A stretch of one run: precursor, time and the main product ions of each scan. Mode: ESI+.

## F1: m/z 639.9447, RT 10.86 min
613.334,24%
611.319,18%
595.328,14%
569.305,19%
523.266,12%
465.261,19%
421.239,54%
419.229,18%
377.213,44%
333.187,31%
311.293,32%
309.189,18%
305.164,12%
289.156,19%
232.127,19%
221.135,41%
210.115,29%
199.123,16%
188.102,31%
178.116,20%
177.112,82%
166.089,60%
144.077,92%
133.087,100%
124.081,14%
111.118,22%

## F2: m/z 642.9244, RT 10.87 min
642.925,100%
421.234,2%
419.225,2%
377.210,3%
375.198,2%
333.184,3%
210.119,2%
177.111,5%
166.090,4%
144.077,4%
133.087,8%

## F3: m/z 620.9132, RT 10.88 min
620.910,100%
618.454,3%
617.444,6%
613.338,2%
501.337,2%
471.325,2%
421.243,2%
377.214,4%
334.193,2%
333.188,2%
331.168,2%
254.137,2%
221.137,3%
210.117,1%
188.102,2%
177.111,7%
166.089,2%
144.076,4%
134.089,2%
133.086,3%

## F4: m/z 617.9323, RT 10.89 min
615.443,100%
614.335,2%
613.337,2%
514.367,3%
513.371,2%
507.277,2%
501.346,2%
499.360,2%
471.324,2%
469.346,3%
463.246,2%
421.241,5%
419.220,2%
377.212,9%
333.187,6%
289.156,2%
265.160,2%
221.137,5%
210.117,3%
188.100,5%
177.112,14%
175.097,3%
166.089,8%
144.076,11%
133.086,15%
124.081,3%

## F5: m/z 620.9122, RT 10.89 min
620.910,100%
617.447,3%
613.335,2%
569.307,2%
567.296,1%
525.287,1%
463.255,2%
378.222,2%
377.213,5%
334.185,2%
333.187,3%
289.162,2%
221.137,2%
210.117,3%
199.090,2%
188.102,2%
178.114,2%
177.110,5%
166.089,5%
144.076,6%
133.085,9%
125.131,2%

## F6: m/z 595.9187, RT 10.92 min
501.343,12%
499.353,14%
471.326,14%
465.259,13%
463.253,21%
421.238,19%
419.224,14%
391.189,13%
378.208,15%
377.213,46%
375.195,16%
333.185,37%
311.292,30%
309.184,13%
305.152,13%
265.164,17%
243.115,13%
221.135,30%
210.118,14%
188.103,22%
178.116,14%
177.112,89%
175.097,18%
166.089,45%
155.098,13%
144.076,57%
133.086,100%

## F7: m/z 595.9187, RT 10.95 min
421.238,30%
377.215,32%
311.291,38%
289.162,22%
210.115,25%
188.103,26%
177.112,72%
166.089,54%
144.077,53%
134.090,23%
133.086,100%

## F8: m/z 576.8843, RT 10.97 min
576.884,100%
570.325,6%
221.139,5%
177.113,6%
144.076,14%
133.088,6%

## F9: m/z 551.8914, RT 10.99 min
525.284,48%
501.331,13%
469.349,13%
463.258,19%
455.332,13%
427.294,22%
421.243,25%
419.226,22%
377.211,28%
333.186,31%
311.287,15%
261.132,17%
221.135,21%
210.110,14%
188.102,23%
177.111,65%
166.088,32%
144.077,62%
134.090,17%
133.087,100%
102.067,13%

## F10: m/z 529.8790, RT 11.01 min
527.388,100%
526.294,12%
525.282,45%
513.373,19%
485.345,12%
481.258,20%
463.248,15%
421.246,13%
377.213,26%
375.197,17%
333.184,46%
289.164,14%
221.140,15%
217.100,12%
210.119,16%
188.102,20%
177.111,88%
175.099,14%
166.091,38%
144.075,76%
135.114,22%
133.086,92%

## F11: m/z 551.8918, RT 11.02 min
523.264,50%
471.331,31%
221.135,26%
177.113,100%
166.092,50%
144.078,59%
133.084,91%

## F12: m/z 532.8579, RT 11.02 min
532.857,100%
526.295,5%
525.289,4%
481.257,4%
422.250,3%
377.217,5%
333.183,4%
221.136,3%
177.111,5%
166.092,4%
144.075,5%
133.087,6%

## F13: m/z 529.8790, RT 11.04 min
527.390,100%
525.282,29%
485.339,16%
481.260,29%
457.311,18%
421.243,45%
419.224,17%
378.219,16%
377.216,50%
333.186,27%
289.155,20%
265.168,16%
188.100,25%
177.113,50%
166.089,29%
144.075,27%
133.086,56%

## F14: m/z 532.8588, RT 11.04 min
532.858,100%
419.231,7%
210.119,7%
177.108,16%
144.078,13%
133.088,17%

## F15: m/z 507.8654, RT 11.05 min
481.261,90%
377.210,37%
333.185,60%
311.288,34%
221.136,61%
188.105,60%
177.110,87%
166.086,50%
144.078,51%
133.085,100%

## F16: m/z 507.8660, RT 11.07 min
481.260,45%
457.310,26%
421.240,30%
377.218,51%
221.138,28%
188.105,33%
177.111,62%
166.091,30%
144.075,100%
133.087,38%

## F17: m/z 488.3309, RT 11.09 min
488.329,100%
481.262,18%
437.235,8%
333.181,7%
133.085,12%

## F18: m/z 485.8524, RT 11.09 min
483.364,62%
481.259,41%
177.114,52%
166.092,50%
144.077,45%
133.086,100%

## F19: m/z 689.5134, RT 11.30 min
689.515,100%

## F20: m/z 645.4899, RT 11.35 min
645.490,100%

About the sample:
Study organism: Homo sapiens
Acquired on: maXis
Preparation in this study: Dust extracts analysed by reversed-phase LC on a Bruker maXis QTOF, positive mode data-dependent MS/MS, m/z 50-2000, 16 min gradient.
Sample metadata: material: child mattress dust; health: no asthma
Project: Mattress Dust
Tags: asthma
